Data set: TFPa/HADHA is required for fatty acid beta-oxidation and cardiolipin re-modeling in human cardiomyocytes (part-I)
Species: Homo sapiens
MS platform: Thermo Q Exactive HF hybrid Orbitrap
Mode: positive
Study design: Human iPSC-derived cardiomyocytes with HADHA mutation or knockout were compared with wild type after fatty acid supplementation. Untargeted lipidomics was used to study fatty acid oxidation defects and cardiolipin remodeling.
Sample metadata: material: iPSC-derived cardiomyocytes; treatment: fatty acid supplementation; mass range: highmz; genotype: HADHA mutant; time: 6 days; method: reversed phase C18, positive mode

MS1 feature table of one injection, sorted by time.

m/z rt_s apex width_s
1913.3796 338 1.3e5 6
1557.5806 338 1.2e5 6
1884.3630 338 1.2e5 5
1947.8435 338 1.2e5 3
1883.8608 338 1.2e5 8
1950.8566 338 1.1e5 3
1656.1931 338 9.3e4 2
1614.1584 338 5.9e4 5
1419.0412 338 5.0e4 4
1534.5803 339 1.7e5 3
1523.5947 339 1.3e5 5
1965.8732 339 1.1e5 3
1968.3759 339 1.1e5 5
1711.1693 339 8.7e4 3
1935.8909 339 8.4e4 6
1707.1398 340 1.0e5 3
1978.8699 340 7.4e4 5
1962.3598 340 7.3e4 4
1949.3519 340 7.0e4 4
1958.8890 340 6.2e4 4
1531.5939 340 6.0e4 4
1661.1578 340 3.1e5 4
1945.8999 340 1.3e5 6
1636.1439 340 9.7e4 4
1582.5979 340 7.3e4 6
1638.1607 340 6.8e4 2
1950.8838 340 6.6e4 2
1664.1687 340 5.8e4 3
1901.8728 340 5.4e4 3
1603.1537 341 3.0e5 6
1439.1521 341 1.4e5 4
1628.1638 341 1.0e5 2
1526.6103 341 7.1e4 3
1511.6182 341 6.8e4 5
1914.3756 341 9.1e4 3
1307.7923 341 8.5e4 3
1674.2383 341 7.5e4 4
1600.1179 341 7.2e4 5
1961.3923 341 5.9e4 3
1980.3887 341 5.8e4 3
